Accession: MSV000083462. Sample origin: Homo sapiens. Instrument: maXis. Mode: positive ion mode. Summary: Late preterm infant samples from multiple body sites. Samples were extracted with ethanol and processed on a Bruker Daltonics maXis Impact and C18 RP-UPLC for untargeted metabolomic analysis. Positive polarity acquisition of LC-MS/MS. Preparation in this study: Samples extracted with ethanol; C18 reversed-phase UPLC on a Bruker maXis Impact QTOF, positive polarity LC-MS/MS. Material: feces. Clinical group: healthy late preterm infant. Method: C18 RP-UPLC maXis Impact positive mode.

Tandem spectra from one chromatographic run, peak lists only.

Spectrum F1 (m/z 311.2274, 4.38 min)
0-20% at m/z 81.0735, 85.0318, 93.0721, 95.0884, 105.0723, 107.0892, 109.0671, 109.1005, 111.0826, 119.0871, 121.0662, 121.1030, 123.0806, 125.0595, 125.0996, 133.1059, 137.0998, 144.1029, 145.1050, 149.0990, 157.1072, 159.1193, 165.1287, 190.9543, 191.1116, 209.1212.
20-100% at m/z 105.0358, 149.0623.

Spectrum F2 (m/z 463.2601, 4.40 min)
0-20% at m/z 105.0734, 109.1021, 121.0677, 126.0249, 143.0886, 161.1354, 163.1136, 175.1169, 177.1293, 189.1290, 215.1865, 302.1902, 348.1950.
20-100% at m/z 97.0663, 107.0883, 110.0734, 133.1035, 145.1043, 147.1190, 159.1207, 173.0992, 173.1356, 251.1838, 269.1956, 270.1972, 271.2093, 289.2225, 461.2522.

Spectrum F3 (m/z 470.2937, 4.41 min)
0-20% at m/z 93.0728, 121.0678, 133.1012, 149.0993, 183.0997, 211.1476, 213.1341, 215.1501, 222.1170, 239.1815, 261.2055, 289.1975, 299.1433, 434.2764, 452.2823, 467.2770, 468.3315.
20-100% at m/z 194.1218, 212.1328, 214.1467, 233.0825, 239.0886, 261.1143, 279.2123, 297.2238, 307.2061, 325.2173, 470.2953.

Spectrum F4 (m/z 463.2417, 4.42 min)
0-20% at m/z 93.0718, 97.0678, 105.0720, 107.0867, 109.0663, 121.0671, 123.0825, 126.0232, 131.0869, 134.1069, 147.1192, 157.1043, 159.1194, 161.1366, 175.1148, 189.1319, 239.0899, 251.1844, 270.2011, 287.2066, 289.2202, 461.2633.
20-100% at m/z 133.1039, 145.1028, 173.0989, 173.1356, 269.1944, 463.2424.

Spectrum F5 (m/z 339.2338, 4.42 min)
0-20% at m/z 83.0864, 105.0708, 107.0869, 124.0765, 129.1035, 133.1051, 135.0845, 149.0985, 151.0778, 157.1025, 163.0790, 165.1318, 168.1045, 210.1520, 222.1543, 248.2064, 303.2119, 337.1685, 337.2025.
20-100% at m/z 84.0835, 105.0354, 147.1196, 154.0891, 193.1263, 276.2015, 321.2232, 337.1133, 339.2336.

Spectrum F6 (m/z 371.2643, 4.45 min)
0-20% at m/z 95.0875, 107.0873, 119.0879, 133.1038, 155.0872, 175.1154, 199.1510, 213.1685, 253.1980, 354.2574.
20-100% at m/z 143.0874, 145.1037, 147.1190, 157.1037, 159.1198, 183.1205, 185.1357, 197.1357, 211.1516, 225.1668, 231.1782, 237.1679, 249.1874, 252.1935, 317.2330, 335.2428, 353.2535, 371.2632.

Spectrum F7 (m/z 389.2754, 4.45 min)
0-20% at m/z 95.0880, 105.0719, 107.0870, 109.1022, 119.0874, 121.0668, 131.0883, 133.1031, 145.1044, 147.1191, 149.0986, 151.1140, 157.1028, 163.1146, 171.1176, 173.1333, 175.1166, 185.1358, 197.1347, 199.1521, 225.1676, 252.1927.
20-100% at m/z 159.1195, 211.1519, 335.2426, 353.2533, 354.2575, 371.2634.

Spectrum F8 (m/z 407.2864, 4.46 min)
0-20% at m/z 81.0721, 107.0880, 121.0651, 121.1034, 131.0894, 133.1026, 143.0890, 145.1034, 147.1187, 157.1055, 159.1195, 161.1343, 173.1345, 185.1327, 199.1529, 211.1519, 213.1696, 223.1498, 245.1560, 252.1896, 311.2050, 354.2561, 372.2658, 405.2308.
20-100% at m/z 149.0989, 335.2412, 353.2539, 371.2637.

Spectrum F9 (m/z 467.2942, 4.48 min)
0-20% at m/z 97.0414, 180.1151, 186.1144, 221.1694, 236.1800, 238.1948, 251.1791, 261.1143, 264.2126, 264.2477, 265.1806, 266.1902, 308.2042, 321.2411, 324.1962, 336.1976, 348.2327, 405.2936, 422.2926, 439.2999, 450.2874, 465.2600.
20-100% at m/z 264.1740, 292.2432, 293.2458, 320.2390, 421.2880, 449.2833.

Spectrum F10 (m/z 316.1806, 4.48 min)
0-20% at m/z 105.0707, 106.0514, 109.0670, 133.1022, 137.0618, 147.1188, 150.0656, 151.0740, 165.1285, 175.1144, 193.1242, 196.1006, 243.1170.
20-100% at m/z 105.0353, 149.0621.

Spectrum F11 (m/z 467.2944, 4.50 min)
0-20% at m/z 84.0832, 105.0713, 126.0247, 147.1174, 159.1187, 186.1164, 221.1677, 227.1308, 264.2490, 265.1802, 336.1971, 422.2912, 450.2821.
20-100% at m/z 121.0662, 180.1043, 236.1798, 251.1809, 261.1131, 264.1747, 280.1948, 292.2428, 293.2447, 320.2388, 321.2413, 421.2872, 449.2824, 465.2553, 465.2937.

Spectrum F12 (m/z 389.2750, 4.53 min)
0-20% at m/z 105.0726, 107.0874, 171.1201, 173.1356, 354.2544, 389.2749.
20-100% at m/z 119.0884, 121.1039, 133.1033, 145.1032, 147.1193, 149.0993, 157.1041, 159.1198, 169.1057, 183.1191, 185.1356, 197.1348, 211.1520, 213.1667, 225.1672, 229.1623, 247.1735, 311.2055, 335.2409, 353.2541, 371.2648, 372.2684.

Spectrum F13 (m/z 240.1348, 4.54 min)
0-20% at m/z 77.0415, 95.0508, 106.0392.
20-100% at m/z 105.0358, 163.0776.

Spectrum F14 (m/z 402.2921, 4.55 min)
0-20% at m/z 81.0724, 85.0303, 85.1032, 93.0715, 95.0877, 97.1034, 107.0880, 121.1026, 135.1201, 137.1343, 138.1371, 141.1291, 144.1051, 145.0527, 145.1058, 147.1181, 149.0609, 156.1490, 164.1546, 173.0996, 181.1613, 199.1712, 241.1837, 325.2053, 326.2104.
20-100% at m/z 155.1457, 163.1503, 402.2920.

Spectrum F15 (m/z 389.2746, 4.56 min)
20-100% at m/z 81.0737, 95.0878, 105.0714, 107.0876, 119.0875, 121.1024, 133.1042, 143.0874, 145.1031, 147.1182, 157.1023, 159.1194, 169.1037, 173.1362, 183.1187, 187.1507, 197.1363, 209.1320, 211.1504, 229.1636, 239.1797, 247.1722, 259.1759, 311.2061, 335.2414, 353.2551, 354.2523, 371.2654.

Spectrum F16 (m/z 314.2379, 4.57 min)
0-20% at m/z 106.0392, 144.1044, 150.0651, 157.0520, 209.0631, 255.1636, 314.2377.
20-100% at m/z 85.0305, 105.0354, 149.0616.

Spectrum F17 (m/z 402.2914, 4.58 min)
0-20% at m/z 67.0561, 79.0553, 81.0718, 83.0885, 85.0300, 85.1044, 93.0718, 97.1048, 107.0880, 121.1033, 125.0998, 135.1178, 144.1048, 145.0527, 156.1504, 162.1174, 164.1554, 181.1626, 199.1729, 223.1720, 241.1816, 325.2072, 343.2172.
20-100% at m/z 95.0874, 137.1345, 155.1458, 163.1504, 402.2917.

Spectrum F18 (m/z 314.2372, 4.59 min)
0-20% at m/z 85.0310, 106.0383, 150.0661, 209.0654, 255.1629, 314.2383.
20-100% at m/z 105.0355, 149.0619.

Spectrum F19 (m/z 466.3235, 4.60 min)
0-20% at m/z 109.1031, 125.0984, 155.1097, 159.1183, 163.0856, 212.0963, 213.1654, 215.0251, 271.1119, 276.1624, 293.2301, 304.1227, 343.1331, 355.2704, 391.1590, 463.2730, 464.2882, 466.3297.
20-100% at m/z 121.0666, 180.1042, 227.1280, 245.1415, 261.1113, 285.1259, 337.2566, 352.2173, 406.1785, 412.2906.

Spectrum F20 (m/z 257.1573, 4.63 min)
0-20% at m/z 77.0406, 79.0567, 81.0718, 91.0556, 93.0722, 95.0513, 95.0876, 102.0935, 103.0403, 106.0403, 107.0503, 107.0866, 109.0679, 119.0869, 129.0810, 133.0662, 133.1062, 147.0818, 164.0802, 165.0943, 197.0146, 215.0274.
20-100% at m/z 85.0305, 105.0362, 105.0716, 144.1038, 162.1149, 163.0778.

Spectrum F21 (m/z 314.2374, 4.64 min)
0-20% at m/z 86.0339, 107.0873, 135.1187, 144.1045, 150.0658, 153.1295, 255.1629.
20-100% at m/z 85.0304, 105.0352, 149.0620, 314.2375.

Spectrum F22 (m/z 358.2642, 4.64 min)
0-20% at m/z 67.0568, 79.0556, 96.0882, 106.0403, 107.0875, 119.0871, 121.0647, 123.0825, 133.1049, 135.1172, 138.1377, 145.0524, 145.1047, 153.1289, 156.1476, 159.1198, 161.1351, 299.1907, 356.2497.
20-100% at m/z 81.0718, 85.0307, 95.0868, 105.0355, 137.1348, 144.1044, 155.1457, 163.0767, 358.2649.

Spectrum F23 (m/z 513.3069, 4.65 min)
0-20% at m/z 81.0720, 85.0304, 95.0884, 119.0889, 133.1018, 144.1040, 145.1037, 157.1028, 189.1629, 211.1459, 214.1310, 231.1774, 253.1993, 254.2055, 255.2183, 261.1120, 277.2186, 333.2094, 395.2989, 511.2902.
20-100% at m/z 130.0867, 159.1187, 213.1270, 351.1873, 369.1987, 387.2104, 388.2132, 513.3051.

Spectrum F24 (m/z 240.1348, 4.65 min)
0-20% at m/z 77.0406, 95.0499, 106.0379, 163.0774, 164.0797.
20-100% at m/z 105.0357.

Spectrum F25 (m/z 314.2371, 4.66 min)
0-20% at m/z 81.0724, 86.0331, 93.0708, 106.0390, 107.0873, 109.1038, 119.0891, 135.1185, 144.1034, 150.0653, 151.1138, 255.1634, 314.2379.
20-100% at m/z 85.0305, 105.0354, 149.0619.

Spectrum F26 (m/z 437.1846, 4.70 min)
0-20% at m/z 81.0720, 93.0723, 107.0877, 117.0722, 119.0874, 121.0667, 121.1025, 129.0721, 131.0859, 133.1012, 147.1198, 149.1347, 157.1044, 159.1211, 175.1118, 177.1324, 195.1416, 257.1223, 277.2231, 317.1434, 378.1697, 417.2641, 434.2676, 435.1739.
20-100% at m/z 377.1607, 435.2473, 435.2762, 437.1853.

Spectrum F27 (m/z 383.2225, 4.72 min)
0-20% at m/z 70.0666, 81.0716, 85.0304, 93.0713, 107.0861, 114.0567, 117.0747, 123.0822, 133.1031, 147.1179, 154.0892, 159.1200, 161.1350, 165.1286, 166.0885, 168.1048, 174.0976, 180.1038, 191.1088, 193.1249, 223.1559, 242.1414, 250.1472, 365.2123.
20-100% at m/z 109.1025, 116.0719, 173.0940, 222.1510.

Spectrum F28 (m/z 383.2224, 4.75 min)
0-20% at m/z 70.0670, 81.0714, 85.0312, 95.0879, 109.1020, 114.0579, 117.0759, 119.0855, 123.0831, 127.0881, 131.0891, 133.1030, 135.1169, 144.1019, 147.1214, 165.1317, 166.0883, 168.1042, 173.0953, 180.1046, 193.1239, 204.1377, 223.1563, 229.1117, 250.1469, 293.2164.
20-100% at m/z 116.0724, 222.1508.

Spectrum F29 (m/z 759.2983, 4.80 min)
0-20% at m/z 298.1306, 585.2686.
20-100% at m/z 297.1264, 583.2632, 584.2661, 759.2974.

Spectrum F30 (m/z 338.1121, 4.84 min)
20-100% at m/z 85.0317, 106.0386, 145.1040, 147.1190, 151.0759, 157.1032, 209.1357, 227.1451, 318.2495, 336.1888, 336.2353, 338.1100.

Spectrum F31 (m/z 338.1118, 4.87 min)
20-100% at m/z 95.0861, 105.0341, 107.0879, 109.1040, 112.0421, 119.0888, 121.1035, 137.0982, 163.1149, 180.1055, 336.1969, 338.1092.

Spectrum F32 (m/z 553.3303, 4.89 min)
0-20% at m/z 195.1237, 239.1427, 280.2110, 308.2090, 335.2012, 337.1096, 550.3346, 551.3224.
20-100% at m/z 194.1192, 279.2100, 307.2047.

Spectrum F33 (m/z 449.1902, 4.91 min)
0-20% at m/z 99.0811, 104.0508, 106.0676, 120.0827, 121.0662, 122.0719, 146.0610, 162.1287, 166.0342, 205.0477, 225.1148, 227.1313, 232.1329, 234.1514, 279.1451, 289.0784, 326.1069, 447.2469.
20-100% at m/z 124.0876, 134.0616, 150.0567, 186.0344, 204.0459, 216.1399, 217.1468, 218.1547, 278.1419, 449.1898.

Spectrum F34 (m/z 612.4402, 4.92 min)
0-20% at m/z 110.0994, 196.1912, 199.1792, 204.0890, 224.1862, 227.1794, 241.1965, 245.1900, 252.1802, 253.1953, 285.2078, 337.1093, 354.2816, 363.3068, 382.2748, 382.3238, 383.2941, 384.2773, 399.3342, 558.3560, 575.3650, 612.4389.
20-100% at m/z 127.1247, 195.1877, 223.1830, 251.1777, 381.3203, 557.3529.

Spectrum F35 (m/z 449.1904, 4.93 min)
0-20% at m/z 99.0818, 106.0667, 120.0813, 121.0660, 122.0715, 146.0613, 162.1304, 174.1311, 186.0353, 205.0488, 212.1077, 217.1459, 232.1371, 234.1534, 279.1465, 289.0767, 326.1109, 447.2443.
20-100% at m/z 104.0505, 124.0879, 134.0617, 150.0560, 204.0454, 216.1391, 218.1552, 225.1158, 278.1419, 449.1902.

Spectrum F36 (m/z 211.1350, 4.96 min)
0-20% at m/z 77.0416, 79.0568, 81.0337, 81.0705, 91.0573, 95.0483, 105.0719, 106.0381, 109.0651, 131.0865.
20-100% at m/z 105.0351, 149.0606.

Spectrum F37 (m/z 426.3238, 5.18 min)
0-20% at m/z 116.0709, 145.1020, 147.1182, 159.1181, 199.1499, 213.1652, 227.1809, 245.1545, 247.1708, 254.2040, 261.1860, 337.2540, 373.2760, 411.2247.
20-100% at m/z 355.2655, 356.2686.

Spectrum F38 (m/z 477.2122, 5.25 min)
0-20% at m/z 95.0881, 109.1011, 123.0548, 123.1183, 131.0822, 133.1038, 149.0620, 149.1339, 165.0906, 177.1281, 183.0846, 183.1086, 199.1485, 221.1405, 227.1351, 235.1731, 302.2069, 305.1688, 355.2605, 356.2702, 371.2316, 429.2357, 429.2851, 447.2432, 465.2530, 474.2593.
20-100% at m/z 475.2896, 477.2119.

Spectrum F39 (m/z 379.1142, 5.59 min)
0-20% at m/z 79.0551, 81.0719, 93.0730, 95.0499, 95.0860, 97.1016, 103.0541, 105.0675, 112.9936, 119.0846, 121.0824, 125.0965, 137.0573, 145.1010, 147.1179, 148.1206, 166.0832, 191.1073, 193.1221, 197.1170, 259.1512, 285.0684, 312.1910.
20-100% at m/z 105.0324, 120.0810, 149.0588, 215.1261, 379.1151.

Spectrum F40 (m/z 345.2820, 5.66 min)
0-20% at m/z 86.0323, 105.0334, 144.1014, 163.0743, 183.1733, 285.2050, 345.2822.
20-100% at m/z 85.0290.

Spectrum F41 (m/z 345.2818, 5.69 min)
0-20% at m/z 86.0320, 95.0855, 105.0333, 144.1012, 147.1155, 163.0746, 183.1742, 285.2051, 286.2088, 345.2815.
20-100% at m/z 85.0290.

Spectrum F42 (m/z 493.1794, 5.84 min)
0-20% at m/z 95.0858, 97.0985, 105.0329, 105.0681, 109.1016, 127.1111, 133.0960, 137.0570, 145.0983, 147.1140, 149.0568, 151.1104, 159.1133, 175.1112, 193.0869, 193.1199, 233.0777, 269.1061, 285.1260, 315.1902, 371.2046, 379.1552, 381.0912, 473.2729, 490.2764, 491.2177, 491.2953.
20-100% at m/z 493.1808.

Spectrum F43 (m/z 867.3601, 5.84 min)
0-20% at m/z 119.0854, 155.0858, 169.1006, 183.1195, 189.1116, 221.1289, 247.1443, 305.1876, 365.2095, 366.2106, 425.2318, 426.2362, 507.2349, 508.2324, 551.2939, 557.2629, 567.2480, 627.2749, 628.2784, 687.2980, 688.3000, 747.3171, 748.3199, 808.3433, 809.3459, 864.4295.
20-100% at m/z 807.3394, 867.3596.

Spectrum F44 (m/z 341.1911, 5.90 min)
0-20% at m/z 79.0528, 106.0384, 107.0875, 109.1002, 119.0839, 125.0956, 131.0860, 135.1163, 139.0733, 147.1155, 159.0860, 164.0756, 165.0880, 191.1064, 211.1476, 229.0684, 269.1339, 285.1259, 321.2562, 322.2609, 339.2647.
20-100% at m/z 105.0333, 163.0755, 341.1917.

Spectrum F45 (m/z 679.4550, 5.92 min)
0-20% at m/z 95.0862, 211.2039, 261.2184, 287.1994, 333.1991, 335.2173, 336.2220, 337.1015, 337.1965, 338.1043, 357.2770, 358.2809, 363.1189, 363.2135, 365.1934, 365.2229, 366.1375, 367.1561, 367.2068, 368.2095, 415.2794, 416.2821, 433.2888, 501.3498, 677.3889, 677.4399.
20-100% at m/z 365.1336, 679.4563.

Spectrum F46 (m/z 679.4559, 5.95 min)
0-20% at m/z 338.1048, 365.1901, 365.2266, 367.1389, 367.2058, 677.4442.
20-100% at m/z 337.1022, 365.1342, 366.1369, 679.4562.

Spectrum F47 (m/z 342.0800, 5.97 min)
0-20% at m/z 77.0401, 95.0483, 106.0374, 150.0614, 163.0744, 168.9932, 176.9987, 194.9731, 195.0092, 212.9822, 220.9869, 230.9941, 239.9994, 265.0092, 284.0276.
20-100% at m/z 105.0331, 149.0586, 150.9830, 238.9976, 283.0240.

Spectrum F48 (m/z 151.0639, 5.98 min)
0-20% at m/z 96.0521, 106.0374, 149.0584.
20-100% at m/z 77.0390, 95.0489, 105.0346.

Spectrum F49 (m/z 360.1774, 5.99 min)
0-20% at m/z 91.0547, 121.0285, 135.1164, 150.0609, 163.0744, 179.0655, 201.1461, 217.1449.
20-100% at m/z 105.0320, 149.0585.

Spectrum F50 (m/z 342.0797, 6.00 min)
0-20% at m/z 77.0397, 95.0486, 106.0359, 150.0624, 150.9827, 163.0742, 168.9929, 176.9978, 194.9724, 195.0081, 212.9824, 220.9871, 230.9938, 238.9987, 265.0133, 283.0239.
20-100% at m/z 105.0333, 149.0587.

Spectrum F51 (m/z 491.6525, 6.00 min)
0-20% at m/z 106.0362, 150.0618, 178.9998, 197.0106, 215.0207, 267.0518, 285.0622, 335.0967, 345.0618, 371.0774, 389.0874, 476.1064.
20-100% at m/z 105.0330, 149.0584, 334.0938, 475.1033.
